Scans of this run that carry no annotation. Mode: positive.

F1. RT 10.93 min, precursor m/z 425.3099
184.169, 350
283.319, 750
291.126, 433
309.255, 366
309.270, 350
309.292, 885
310.276, 350
326.367, 683
343.131, 766
384.959, 833
385.182, 966
385.196, 417
385.956, 999
387.271, 516

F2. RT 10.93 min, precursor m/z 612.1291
221.081, 402
222.084, 293
223.083, 281
267.000, 409
267.992, 150
268.006, 287
268.996, 223
281.051, 298
282.054, 161
283.047, 205
355.068, 661
355.083, 276
356.071, 999
357.070, 615

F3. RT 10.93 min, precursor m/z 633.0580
206.110, 378
264.266, 357
264.278, 999
331.077, 347
348.284, 394
351.309, 394
379.157, 378
386.257, 552
481.241, 347
531.342, 347
557.455, 441
573.467, 363
574.202, 394
593.267, 426

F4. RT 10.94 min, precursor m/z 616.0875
223.086, 513
224.087, 708
269.000, 555
269.330, 486
272.001, 569
343.225, 805
363.221, 555
451.275, 583
484.174, 999
563.055, 652
577.519, 666

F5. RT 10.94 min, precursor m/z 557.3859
281.217, 528
295.148, 547
300.191, 339
302.081, 377
309.260, 377
313.307, 358
338.353, 867
357.145, 358
392.301, 339
455.355, 377
468.352, 415
489.299, 999
516.333, 377
557.385, 584

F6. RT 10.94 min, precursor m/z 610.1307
221.083, 368
222.088, 92
267.001, 366
281.051, 277
282.054, 70
355.069, 999
356.072, 302
357.069, 135
400.985, 79

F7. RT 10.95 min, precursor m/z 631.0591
173.842, 789
241.866, 631
264.270, 999
269.247, 841
272.159, 946
295.902, 920
357.240, 631
475.329, 578
475.390, 789
477.399, 867
508.171, 710
584.364, 605
594.664, 841
595.905, 710

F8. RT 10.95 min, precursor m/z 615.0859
221.086, 999
282.062, 999
358.062, 933
359.059, 723
519.659, 670
573.511, 781

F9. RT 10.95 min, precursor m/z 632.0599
214.062, 510
231.055, 856
241.191, 510
313.824, 489
358.179, 530
377.227, 877
463.311, 510
480.429, 550
498.374, 550
516.470, 530
522.851, 999
546.252, 632
565.430, 856
614.419, 510

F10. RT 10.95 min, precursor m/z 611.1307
221.083, 324
222.087, 53
267.000, 389
268.002, 67
268.992, 75
281.052, 252
282.054, 47
355.070, 999
356.071, 299
357.067, 179
358.067, 58
400.980, 92

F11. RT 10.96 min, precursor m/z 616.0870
307.198, 999
337.359, 506
356.069, 529
490.475, 529
538.853, 494
577.507, 849
577.525, 937

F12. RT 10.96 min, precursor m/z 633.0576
236.922, 860
251.233, 860
264.274, 999
265.318, 805
297.286, 666
328.235, 610
352.263, 908
352.278, 666
377.220, 999
393.183, 610
430.329, 777
488.387, 805
492.236, 915
545.487, 749

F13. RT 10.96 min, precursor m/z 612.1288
221.085, 589
222.090, 108
267.002, 298
268.001, 262
268.998, 106
281.051, 220
282.055, 147
283.053, 181
355.071, 634
356.071, 999
357.068, 633
358.073, 116
401.992, 74
402.989, 94

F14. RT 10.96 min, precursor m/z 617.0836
207.162, 507
282.061, 476
282.348, 553
445.345, 661
484.129, 999
563.864, 569
577.518, 676
610.689, 891

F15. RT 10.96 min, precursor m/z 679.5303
255.237, 986
282.248, 999
309.150, 471
326.306, 379
346.681, 356
503.466, 367
565.423, 425
643.559, 540
661.632, 459

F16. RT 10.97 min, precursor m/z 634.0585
223.054, 444
235.161, 489
236.239, 422
238.250, 466
252.126, 733
263.163, 622
377.223, 578
380.176, 733
407.229, 555
437.930, 489
476.361, 999
541.384, 533
579.501, 755
602.403, 533

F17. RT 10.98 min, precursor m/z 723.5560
164.059, 493
413.297, 567
439.298, 333
439.310, 308
440.321, 469
470.775, 555
551.344, 308
574.522, 333
583.829, 530
606.090, 308
609.462, 395
639.460, 321
685.440, 999
712.628, 308

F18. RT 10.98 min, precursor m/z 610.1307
221.086, 350
222.083, 70
267.000, 347
268.000, 85
281.051, 236
282.056, 50
283.056, 42
355.069, 999
356.071, 301
357.065, 118
357.078, 81
400.982, 44

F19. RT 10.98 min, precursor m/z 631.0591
151.121, 323
264.276, 597
298.721, 338
313.286, 352
334.207, 352
355.134, 380
375.104, 338
465.140, 999
489.365, 605
508.183, 394
587.855, 352
593.420, 338
597.502, 422
629.466, 380

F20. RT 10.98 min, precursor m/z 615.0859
221.087, 905
270.983, 512
357.064, 999

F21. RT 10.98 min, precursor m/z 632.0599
264.263, 954
265.272, 726
269.251, 545
312.320, 613
441.213, 590
475.312, 726
489.387, 999
491.393, 658
562.428, 568
587.534, 636
618.487, 863
621.500, 613
630.532, 749
630.549, 590

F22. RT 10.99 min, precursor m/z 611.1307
221.084, 402
222.081, 71
223.083, 47
266.998, 358
281.050, 287
355.070, 999
356.066, 225
356.079, 164
357.068, 240
358.064, 40
400.981, 101

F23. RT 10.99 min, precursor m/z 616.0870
253.107, 920
473.319, 999
577.523, 823

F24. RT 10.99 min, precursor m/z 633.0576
250.249, 236
266.277, 236
282.290, 354
331.164, 191
349.198, 209
379.135, 463
379.163, 999
394.194, 200
439.383, 327
461.339, 245
500.314, 218
501.397, 263
505.374, 263
575.467, 209

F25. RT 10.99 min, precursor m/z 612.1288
221.085, 620
222.088, 343
223.084, 235
267.000, 722
267.997, 242
268.998, 163
281.052, 347
282.057, 272
283.047, 186
355.071, 881
356.069, 999
357.068, 895
358.060, 116
402.983, 123

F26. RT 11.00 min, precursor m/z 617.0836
219.895, 599
225.095, 400
309.315, 483
311.280, 999
358.071, 550
396.244, 400
422.280, 400
431.324, 649
508.032, 566
516.381, 833
525.457, 716
577.509, 433
615.453, 616
615.494, 733

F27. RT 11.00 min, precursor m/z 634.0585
264.271, 999
278.279, 458
311.316, 458
333.168, 604
356.132, 437
379.173, 833
448.333, 500
448.871, 500
476.349, 645
483.181, 458
499.375, 458
503.385, 437
523.437, 458
559.394, 812

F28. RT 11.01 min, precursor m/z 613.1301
221.087, 370
223.085, 275
267.001, 349
268.003, 151
269.002, 267
281.051, 129
283.050, 213
355.074, 325
356.064, 228
356.075, 487
357.058, 288
357.070, 999
358.063, 330
358.080, 162

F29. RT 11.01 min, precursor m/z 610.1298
221.084, 343
222.088, 50
266.999, 314
268.005, 72
268.998, 57
281.050, 221
282.047, 67
355.070, 999
356.070, 280
357.065, 68
357.078, 59
415.040, 43

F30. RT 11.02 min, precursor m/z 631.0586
164.066, 400
249.156, 483
265.143, 333
280.304, 350
283.266, 749
322.343, 350
336.901, 999
367.252, 832
377.236, 350
404.393, 333
419.838, 450
505.415, 350
589.401, 599
621.425, 400

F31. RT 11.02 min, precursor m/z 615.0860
217.215, 732
283.050, 999
301.181, 627
358.058, 790
358.081, 697
473.323, 825

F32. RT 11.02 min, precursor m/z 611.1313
221.087, 297
222.081, 43
267.000, 321
268.000, 73
281.051, 247
282.057, 70
326.971, 41
355.070, 999
356.071, 368
357.069, 224
358.070, 46
400.980, 69

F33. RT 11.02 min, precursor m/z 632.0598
241.221, 666
296.301, 362
345.164, 333
375.349, 319
379.310, 449
415.292, 377
457.425, 333
461.330, 333
479.108, 362
527.063, 333
532.214, 435
548.445, 999
614.554, 348
630.525, 348

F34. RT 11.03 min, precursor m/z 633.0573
280.298, 487
283.252, 512
303.727, 658
321.132, 658
419.276, 487
481.422, 975
489.340, 536
495.986, 999
505.352, 658
526.191, 585
558.086, 877
615.593, 560
631.456, 512
631.535, 609

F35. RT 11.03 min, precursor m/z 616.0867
270.009, 982
344.875, 689
355.070, 723
358.071, 946
465.922, 741
473.327, 999
534.461, 706
574.519, 741
578.349, 827

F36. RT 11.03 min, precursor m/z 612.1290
221.084, 512
222.097, 106
223.078, 131
223.090, 175
267.003, 395
267.994, 105
268.002, 225
268.995, 151
281.052, 374
282.052, 108
283.054, 114
355.066, 587
356.070, 999
357.071, 725

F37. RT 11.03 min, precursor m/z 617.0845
316.289, 329
351.075, 507
351.979, 534
361.448, 383
388.655, 411
403.857, 548
421.027, 342
422.237, 397
490.386, 356
494.330, 411
519.949, 383
576.862, 438
577.519, 999
599.460, 452

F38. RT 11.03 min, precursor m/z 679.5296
288.186, 999
555.730, 676
636.355, 552
644.632, 895

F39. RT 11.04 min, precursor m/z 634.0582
203.079, 385
233.823, 342
238.257, 400
251.172, 514
321.236, 671
373.275, 357
379.144, 471
379.166, 342
465.221, 428
475.396, 342
590.365, 485
591.420, 471
599.419, 999
610.128, 414

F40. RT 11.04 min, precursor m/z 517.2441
162.213, 132
244.038, 999
246.036, 400
259.285, 118
313.103, 109
314.102, 245
351.306, 114
367.160, 109
390.983, 114
401.807, 141
414.094, 127
425.331, 118
456.482, 186
492.331, 118

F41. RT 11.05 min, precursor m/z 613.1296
221.078, 106
221.088, 130
223.080, 308
267.000, 238
269.000, 224
282.054, 110
355.068, 300
356.066, 336
356.082, 352
357.065, 999
357.080, 263
358.053, 140
358.068, 215
402.987, 121

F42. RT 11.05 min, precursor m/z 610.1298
221.083, 445
222.086, 46
267.000, 346
267.996, 53
268.993, 40
281.051, 320
282.048, 62
326.970, 46
355.069, 999
356.070, 326
357.067, 181
400.984, 67

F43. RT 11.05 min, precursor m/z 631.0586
153.094, 343
193.085, 999
261.262, 313
263.131, 388
264.262, 551
267.097, 313
280.270, 313
309.102, 313
335.268, 388
395.233, 313
481.437, 402
503.365, 509
564.442, 418
589.517, 418

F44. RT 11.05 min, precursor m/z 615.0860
150.981, 525
184.094, 675
224.088, 575
268.995, 637
270.996, 525
282.050, 824
358.094, 500
466.350, 662
473.301, 500
570.382, 500
573.528, 999
577.502, 962

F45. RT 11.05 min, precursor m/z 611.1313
221.086, 400
222.086, 86
266.988, 66
267.003, 264
268.003, 61
281.052, 243
282.051, 84
283.050, 56
326.961, 47
355.069, 999
356.070, 369
357.069, 178
400.987, 86

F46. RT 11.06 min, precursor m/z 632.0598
195.102, 281
264.268, 449
284.311, 460
309.052, 326
317.248, 281
322.238, 314
324.135, 281
368.889, 404
494.531, 281
507.385, 303
537.621, 348
598.517, 292
605.495, 415
630.450, 999

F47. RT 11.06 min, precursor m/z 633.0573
163.066, 256
209.109, 186
222.070, 225
264.260, 186
272.734, 201
364.935, 201
391.223, 256
447.392, 217
478.062, 186
484.991, 217
503.376, 186
516.718, 256
614.466, 217
617.480, 999

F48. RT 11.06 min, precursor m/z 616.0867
162.077, 562
211.076, 412
236.242, 387
269.248, 375
305.175, 412
307.191, 387
327.339, 437
356.072, 475
369.276, 712
473.302, 450
473.328, 999
487.393, 862
570.481, 575
573.518, 487

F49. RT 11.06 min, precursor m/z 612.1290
221.086, 702
222.081, 291
222.093, 187
267.000, 426
267.997, 208
268.007, 127
269.000, 277
281.051, 318
282.049, 248
355.069, 836
356.070, 999
357.053, 159
357.070, 874
358.060, 130

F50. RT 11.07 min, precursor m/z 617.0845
170.069, 307
181.040, 270
257.110, 326
264.277, 270
269.249, 354
307.191, 344
352.267, 335
363.250, 261
428.974, 270
436.356, 261
459.255, 242
577.522, 999
607.033, 317
615.480, 400

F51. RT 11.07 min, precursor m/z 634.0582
176.147, 536
209.115, 487
223.008, 585
377.245, 731
394.365, 536
418.422, 804
468.392, 560
489.412, 999
563.427, 877
567.402, 585
575.504, 926
598.593, 682
607.350, 585
630.975, 560

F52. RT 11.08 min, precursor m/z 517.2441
175.975, 145
244.037, 789
244.049, 366
246.035, 999
305.806, 105
314.108, 145
385.182, 105
400.992, 239
475.308, 98
485.362, 101
486.365, 101

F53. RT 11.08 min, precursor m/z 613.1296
221.078, 197
221.086, 640
267.000, 223
268.003, 294
268.990, 153
269.004, 261
281.053, 200
283.043, 175
283.056, 134
355.073, 438
356.071, 450
357.070, 999
357.088, 159
358.062, 185

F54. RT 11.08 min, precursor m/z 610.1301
221.085, 429
222.087, 86
223.087, 40
266.997, 226
267.008, 159
268.001, 57
281.051, 242
282.056, 71
326.962, 60
355.070, 999
356.071, 249
357.068, 190
400.985, 102

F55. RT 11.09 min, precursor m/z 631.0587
208.135, 644
249.144, 688
297.264, 555
303.849, 621
318.253, 510
320.227, 599
326.308, 555
391.271, 821
439.391, 999
447.378, 533
475.334, 644
553.856, 466
591.461, 599
613.447, 533

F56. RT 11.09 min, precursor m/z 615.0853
189.095, 345
212.225, 402
223.082, 563
266.997, 425
270.989, 379
343.136, 379
357.073, 643
358.064, 528
360.056, 379
376.124, 391
437.959, 425
493.050, 436
526.317, 413
603.317, 999

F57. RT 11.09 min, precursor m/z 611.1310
221.085, 455
222.081, 60
222.091, 51
267.000, 471
268.000, 90
281.052, 281
282.050, 42
283.048, 49
355.069, 999
356.075, 361
357.069, 194
415.031, 41

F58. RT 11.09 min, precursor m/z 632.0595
264.260, 999
294.235, 546
349.148, 375
358.748, 343
392.322, 671
501.375, 375
502.440, 375
503.412, 656
504.383, 390
517.392, 421
574.234, 437
613.556, 359
618.937, 375
630.476, 406

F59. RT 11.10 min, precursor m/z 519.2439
177.976, 292
244.041, 999
246.041, 673
246.049, 220
246.065, 287
297.238, 222
313.103, 187
314.092, 199
314.107, 318
385.187, 212
386.671, 197
408.997, 177
435.026, 166
512.548, 247

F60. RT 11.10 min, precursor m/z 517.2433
175.981, 133
237.085, 151
244.025, 253
244.041, 999
244.053, 319
246.040, 669
246.055, 159
247.062, 164
314.100, 160
314.111, 198
436.132, 252
472.347, 416
508.558, 186

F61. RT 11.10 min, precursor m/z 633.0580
165.125, 500
252.270, 464
282.283, 446
313.276, 553
439.343, 999
487.240, 607
499.092, 589
513.367, 589
531.015, 535
561.406, 696
593.503, 624
605.381, 767
626.090, 535
631.556, 446

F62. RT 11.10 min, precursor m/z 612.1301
221.082, 669
222.076, 229
266.999, 692
267.010, 180
268.999, 346
281.055, 419
282.046, 318
283.045, 212
355.070, 999
355.084, 269
356.064, 540
356.079, 620
357.070, 921
400.996, 145

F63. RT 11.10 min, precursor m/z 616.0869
200.067, 411
251.260, 514
259.918, 669
266.161, 450
359.060, 514
473.335, 502
537.839, 437
546.846, 450
562.309, 411
569.431, 476
570.466, 694
577.503, 999
583.414, 887
604.321, 527

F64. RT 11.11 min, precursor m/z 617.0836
236.243, 806
249.154, 648
250.257, 456
283.265, 631
343.938, 578
359.078, 736
463.309, 456
474.340, 561
475.317, 806
480.442, 456
525.433, 508
550.065, 526
577.522, 999
578.522, 771

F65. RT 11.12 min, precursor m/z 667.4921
283.262, 877
284.267, 196
311.292, 999
311.307, 295
312.293, 71
312.304, 64

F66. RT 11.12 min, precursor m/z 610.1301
221.085, 415
222.086, 55
266.990, 89
267.001, 215
268.001, 91
281.051, 278
282.052, 114
326.966, 59
355.070, 999
356.071, 393
357.069, 147
357.079, 59
400.982, 58
415.032, 55

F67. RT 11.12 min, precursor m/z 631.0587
248.148, 454
264.271, 999
282.283, 454
297.273, 472
350.086, 763
371.172, 745
419.063, 527
459.821, 418
461.348, 454
468.262, 472
526.910, 436
546.236, 527
571.525, 581
621.018, 581

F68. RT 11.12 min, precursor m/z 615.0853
268.997, 656
276.891, 514
282.058, 904
313.277, 479
357.078, 709
359.064, 514
419.052, 621
430.293, 585
439.175, 550
459.050, 461
577.341, 638
577.496, 999
613.437, 461
613.479, 497

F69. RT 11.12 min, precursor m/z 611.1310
221.086, 360
222.089, 60
223.084, 52
267.002, 295
267.997, 78
281.040, 95
281.051, 230
282.053, 76
355.071, 999
356.070, 309
357.071, 159
400.979, 84
415.030, 63

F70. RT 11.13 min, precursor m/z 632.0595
206.082, 518
263.132, 444
265.272, 666
315.252, 407
325.163, 629
349.261, 444
365.275, 462
387.467, 481
454.179, 426
480.314, 555
508.664, 999
573.347, 611
607.824, 426
623.201, 500

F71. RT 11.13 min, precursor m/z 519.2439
244.045, 221
245.053, 342
246.036, 668
246.046, 999
314.102, 364
314.113, 313
385.170, 513
409.060, 278
414.823, 228
448.658, 242
477.347, 207
481.360, 285
491.078, 256
511.366, 264

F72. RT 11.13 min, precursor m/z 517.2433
177.973, 264
244.033, 673
244.042, 999
246.042, 905
289.142, 264
297.059, 225
314.094, 412
314.108, 294
385.174, 218
423.518, 278
492.325, 225
509.327, 429
512.775, 264

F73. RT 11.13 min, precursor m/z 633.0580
189.995, 999
221.120, 413
255.235, 534
255.246, 465
265.210, 431
379.161, 482
463.303, 431
470.911, 723
477.370, 947
499.214, 431
519.772, 517
592.449, 431
593.484, 448
624.499, 706

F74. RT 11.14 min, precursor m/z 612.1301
221.083, 575
222.081, 369
222.089, 155
223.079, 148
266.993, 212
267.004, 280
268.000, 447
269.001, 148
281.051, 354
282.054, 199
355.068, 873
356.076, 999
357.069, 874
402.989, 126

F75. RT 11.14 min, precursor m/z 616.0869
250.259, 245
251.263, 236
354.358, 273
358.087, 358
361.080, 829
397.280, 236
403.988, 424
473.324, 999
528.208, 236
547.403, 349
574.522, 349
577.504, 678
578.536, 349
578.686, 301

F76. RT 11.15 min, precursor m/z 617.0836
207.099, 796
236.242, 500
269.269, 462
310.314, 481
316.968, 611
431.322, 481
473.320, 814
474.314, 870
475.334, 518
490.296, 906
507.233, 444
515.396, 481
550.939, 555
577.505, 999

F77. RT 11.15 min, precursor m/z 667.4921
165.988, 53
283.263, 789
284.259, 53
284.272, 82
311.297, 999
312.316, 61

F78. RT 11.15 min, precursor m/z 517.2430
177.974, 147
244.039, 999
246.031, 167
246.039, 227
359.107, 131
379.157, 131
471.326, 171
477.297, 143
485.369, 159

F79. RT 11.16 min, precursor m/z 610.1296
221.084, 639
223.080, 49
266.997, 359
267.013, 83
267.991, 88
268.003, 79
281.050, 203
282.049, 94
282.061, 48
355.072, 999
356.071, 486
357.062, 149
357.080, 73
371.097, 49

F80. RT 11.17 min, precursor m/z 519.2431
177.977, 367
244.048, 480
245.033, 259
245.044, 470
246.039, 999
246.060, 309
247.042, 350
295.213, 175
386.191, 399
391.256, 231
484.335, 175

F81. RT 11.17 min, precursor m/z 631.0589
282.281, 999
298.261, 694
322.074, 666
377.207, 694
385.239, 666
411.106, 638
470.444, 833
474.507, 694
538.771, 666
543.360, 860
549.457, 833
569.549, 694
574.290, 833
614.590, 666

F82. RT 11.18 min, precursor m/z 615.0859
223.075, 684
223.091, 371
252.278, 500
268.991, 628
282.067, 357
355.080, 342
357.069, 528
357.081, 514
473.361, 457
475.325, 342
557.423, 385
573.543, 656
574.522, 999
575.524, 514

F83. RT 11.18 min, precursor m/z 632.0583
183.839, 368
184.175, 276
255.233, 276
297.278, 473
353.227, 579
359.398, 289
379.321, 500
381.892, 289
405.330, 276
453.382, 999
455.387, 289
492.423, 539
512.072, 276
628.156, 329

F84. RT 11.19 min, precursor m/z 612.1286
221.088, 621
267.001, 875
281.051, 308
281.062, 303
283.043, 479
355.059, 321
355.079, 937
356.070, 568
357.062, 457
357.077, 999
358.065, 502
402.985, 494
416.049, 317
573.523, 355

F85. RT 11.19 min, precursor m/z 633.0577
195.177, 682
264.269, 463
266.268, 560
305.255, 633
321.240, 682
352.254, 633
368.289, 560
423.026, 585
466.387, 536
481.321, 658
497.338, 585
618.635, 999
620.416, 853
631.469, 536

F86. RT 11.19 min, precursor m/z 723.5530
170.051, 344
196.105, 374
292.194, 406
427.271, 468
451.747, 546
487.376, 531
508.337, 609
509.388, 421
532.260, 406
554.557, 500
558.378, 437
564.513, 437
685.453, 999
686.433, 374

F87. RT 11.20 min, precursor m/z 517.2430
161.138, 281
175.974, 211
176.963, 140
215.152, 217
244.035, 609
244.057, 340
246.033, 642
246.045, 999
332.368, 140
385.188, 269
394.347, 228
461.448, 287
476.394, 199
477.213, 140

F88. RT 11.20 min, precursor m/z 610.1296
221.087, 315
222.085, 111
266.995, 132
267.008, 85
268.996, 71
281.049, 148
281.060, 123
282.043, 61
326.944, 50
355.073, 999
356.069, 292
357.077, 158
400.986, 71
415.028, 66

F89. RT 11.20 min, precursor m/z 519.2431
161.133, 196
176.972, 245
246.043, 999
247.042, 196
282.061, 172
314.097, 239
367.274, 245
368.163, 245
385.173, 294
390.722, 190
415.428, 202
461.291, 184
484.380, 221
509.804, 282

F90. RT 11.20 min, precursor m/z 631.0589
195.101, 465
234.839, 534
264.272, 465
265.273, 465
285.110, 441
291.258, 488
297.279, 651
331.809, 511
352.272, 999
385.173, 441
449.364, 557
540.473, 604
541.312, 604
559.445, 441

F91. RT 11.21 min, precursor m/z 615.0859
236.228, 414
268.996, 358
310.287, 469
336.165, 469
356.082, 360
366.273, 358
457.833, 331
473.319, 358
473.332, 358
489.342, 427
517.312, 999
527.406, 358
555.426, 372
588.634, 345

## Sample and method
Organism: Zostera marina
Sample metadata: extract: leaf surface, isopropanol dipping; method: UPLC-QTOF DDA MS/MS, 1 uL injection; material: leaf
Title: Zostera 171106 CDWpeak 150-1200mz
